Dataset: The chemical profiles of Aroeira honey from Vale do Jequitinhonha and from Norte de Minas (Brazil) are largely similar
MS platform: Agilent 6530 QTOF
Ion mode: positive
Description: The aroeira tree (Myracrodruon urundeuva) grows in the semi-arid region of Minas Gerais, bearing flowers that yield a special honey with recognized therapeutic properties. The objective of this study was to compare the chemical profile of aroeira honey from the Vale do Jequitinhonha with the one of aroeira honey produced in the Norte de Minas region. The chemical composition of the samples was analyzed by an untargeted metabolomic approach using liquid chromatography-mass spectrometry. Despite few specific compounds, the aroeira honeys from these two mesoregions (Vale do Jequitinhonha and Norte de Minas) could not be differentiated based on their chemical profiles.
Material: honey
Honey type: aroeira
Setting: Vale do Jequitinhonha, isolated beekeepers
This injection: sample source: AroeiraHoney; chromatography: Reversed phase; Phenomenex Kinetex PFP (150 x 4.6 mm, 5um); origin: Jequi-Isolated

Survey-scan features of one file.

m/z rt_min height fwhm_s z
232.028 11.78 3.2e3 4 -
194.973 11.78 3.0e3 4 -
288.978 11.78 2.9e3 4 -
365.030 11.78 2.4e3 4 -
221.028 11.78 2.1e3 5 -
359.020 11.78 1.9e3 4 -
371.064 11.78 1.9e3 4 -
306.100 11.78 1.7e3 4 -
312.121 11.78 1.7e3 14 -
248.960 11.78 1.6e3 3 -
384.074 11.78 1.6e3 3 -
136.111 11.78 1.5e3 24 -
453.174 11.78 1.4e3 5 -
281.043 11.78 1.4e3 14 -
349.122 11.78 1.2e3 5 -
369.094 11.78 1.1e3 5 -
147.982 11.78 1.1e3 3 -
193.156 11.78 9.8e2 12 -
107.049 11.79 3.7e3 4 -
289.099 11.79 3.4e3 3 -
262.237 11.79 3.0e3 5 -
365.113 11.79 2.7e3 16 -
105.042 11.79 2.2e3 4 -
479.118 11.79 1.9e3 4 -
133.100 11.79 1.6e3 14 -
223.023 11.79 1.2e3 2 -
162.111 11.79 1.1e3 15 -
362.145 11.79 1.1e3 5 -
362.103 11.79 1.1e3 7 -
685.360 11.79 1.1e3 4 -
317.157 11.79 1.0e3 12 -
237.109 11.80 3.2e3 5 -
402.087 11.80 1.6e3 3 -
153.090 11.80 1.3e3 18 -
179.106 11.80 1.2e3 9 -
442.173 11.80 1.2e3 4 -
361.219 11.80 1.1e3 11 -
366.129 11.80 1.1e3 11 -
209.115 11.81 3.8e3 6 -
321.123 11.81 3.6e3 6 1
369.061 11.81 2.2e3 23 -
153.128 11.81 2.1e3 5 -
151.110 11.81 1.6e3 10 -
441.801 11.81 1.3e3 26 -
193.070 11.81 1.1e3 4 -
151.031 11.81 1.0e3 10 -
176.025 11.81 1.0e3 4 -
134.892 11.81 9.5e2 7 -
246.205 11.82 3.5e3 4 1
315.109 11.82 2.2e3 7 -
425.170 11.82 2.0e3 4 -
163.111 11.82 2.0e3 4 -
270.117 11.82 1.5e3 5 -
210.149 11.82 1.3e3 3 -
369.149 11.82 1.3e3 6 -
111.090 11.82 1.2e3 3 -
313.175 11.82 1.2e3 7 -
108.054 11.82 1.1e3 8 -
197.115 11.82 1.0e3 5 -
431.187 11.82 9.9e2 12 -
291.195 11.83 3.3e3 11 -
181.121 11.83 3.2e3 5 -
316.117 11.83 2.9e3 5 -
111.044 11.83 2.4e3 6 -
121.100 11.83 1.5e3 11 -
149.095 11.83 1.4e3 10 -
299.087 11.83 1.3e3 5 -
119.085 11.83 1.3e3 17 -
198.149 11.83 1.2e3 5 -
116.975 11.83 1.2e3 12 -
227.134 11.83 1.1e3 3 -
235.090 11.83 1.1e3 9 -
315.105 11.83 2.2e3 7 -
303.146 11.83 1.4e3 23 -
454.198 11.83 1.4e3 4 -
382.148 11.83 1.3e3 13 -
136.020 11.83 1.2e3 4 -
137.100 11.83 1.1e3 3 -
428.231 11.84 3.1e3 5 2
264.101 11.84 2.9e3 5 -
243.157 11.84 1.9e3 6 -
317.119 11.84 1.6e3 17 -
270.112 11.84 1.6e3 5 -
143.062 11.84 1.4e3 21 -
198.126 11.84 1.1e3 9 -
417.195 11.84 1.0e3 3 -
154.060 11.84 1.0e3 3 -
118.916 11.85 1.7e3 6 -
105.032 11.85 1.4e3 19 -
363.109 11.85 1.3e3 13 -
299.157 11.85 1.0e3 6 -
251.022 11.85 9.6e2 3 -
263.120 11.86 1.9e3 4 -
122.129 11.86 1.2e3 8 -
265.103 11.86 1.1e3 4 -
257.110 11.86 1.1e3 5 -
270.147 11.87 1.8e3 5 -
412.173 11.87 1.8e3 3 -
275.119 11.87 1.4e3 7 -
253.140 11.88 4.1e3 7 -
581.278 11.88 2.4e3 4 1
391.284 11.88 1.6e3 18 -
261.128 11.88 1.6e3 17 -
137.096 11.88 1.3e3 8 -
245.077 11.88 1.3e3 9 -
349.185 11.88 1.1e3 4 -
421.077 11.89 1.4e3 4 -
405.108 11.89 1.3e3 4 -
336.131 11.89 1.1e3 4 -
148.112 11.89 3.9e3 111 -
304.133 11.89 1.9e3 5 -
239.088 11.89 1.2e3 6 -
477.822 11.89 1.1e3 15 -
337.118 11.90 3.8e3 5 -
118.085 11.90 2.8e3 22 -
223.093 11.90 1.6e3 5 -
170.995 11.90 1.2e3 14 -
427.140 11.90 1.0e3 3 -
158.059 11.91 2.3e3 4 -
279.063 11.91 1.9e3 8 -
325.123 11.91 1.6e3 10 -
136.075 11.91 1.5e3 18 -
365.150 11.91 1.4e3 3 -
228.101 11.91 1.3e3 5 -
339.135 11.91 1.2e3 9 -
269.133 11.91 1.1e3 9 -
441.172 11.92 2.5e3 7 1
297.239 11.92 2.0e3 33 -
281.170 11.92 1.1e3 6 -
457.188 11.92 1.1e3 10 -
455.181 11.93 3.2e3 6 -
249.109 11.93 3.2e3 6 -
232.132 11.93 2.9e3 30 -
348.122 11.93 2.5e3 28 -
118.919 11.93 2.4e3 8 -
268.064 11.93 2.2e3 19 -
362.110 11.93 1.2e3 4 -
104.106 11.93 9.5e2 28 -
315.150 11.94 3.9e3 6 1
405.247 11.94 3.0e3 9 -
365.109 11.94 2.4e3 9 -
363.171 11.94 1.3e3 6 -
368.068 11.94 1.3e3 9 -
361.147 11.94 9.8e2 9 -
315.154 11.94 3.0e3 14 -
241.943 11.94 2.3e3 34 -
376.201 11.94 2.1e3 9 -
352.099 11.94 1.9e3 30 -
349.122 11.94 1.3e3 8 -
273.172 11.94 1.3e3 9 -
159.082 11.95 1.9e3 13 -
456.185 11.95 1.3e3 8 -
111.088 11.95 1.1e3 8 -
396.179 11.95 1.0e3 8 -
102.090 11.95 9.7e2 4 -
220.111 11.96 2.9e3 4 -
348.086 11.96 2.0e3 33 -
397.139 11.96 1.5e3 6 -
309.200 11.96 9.5e2 3 -
149.055 11.97 2.6e3 5 -
176.985 11.97 2.2e3 5 -
265.023 11.97 1.5e3 27 -
207.101 11.97 1.3e3 6 -
121.100 11.97 1.3e3 4 -
316.149 11.97 1.3e3 7 -
383.159 11.97 1.1e3 9 -
251.161 11.97 1.1e3 4 -
149.111 11.97 1.0e3 5 -
179.142 11.97 1.0e3 12 -
476.213 11.98 1.1e3 5 -
269.063 11.98 1.0e3 5 -
299.155 11.98 1.0e3 7 -
273.099 11.98 9.8e2 6 -
257.117 11.99 4.2e3 5 -
450.243 11.99 2.6e3 4 2
449.789 11.99 1.8e3 29 -
241.089 11.99 1.5e3 4 -
148.035 11.99 1.4e3 4 -
123.115 11.99 1.3e3 14 -
346.159 11.99 1.3e3 2 -
122.130 11.99 1.2e3 8 -
299.113 11.99 1.2e3 5 -
336.105 11.99 1.1e3 6 -
209.048 11.99 9.8e2 3 -
367.065 11.99 4.1e3 30 -
200.106 11.99 2.1e3 4 -
428.159 11.99 1.7e3 5 -
331.107 11.99 1.7e3 7 -
201.122 11.99 1.6e3 16 -
393.143 11.99 1.3e3 8 -
351.137 11.99 1.3e3 5 -
221.113 11.99 1.0e3 9 -
207.028 11.99 1.0e3 3 -
158.153 12.00 4.1e3 14 -
335.136 12.00 2.6e3 4 -
211.089 12.00 1.9e3 6 -
273.167 12.00 1.4e3 3 -
279.155 12.00 1.3e3 7 -
313.124 12.01 3.1e3 6 -
353.244 12.01 2.6e3 3 -
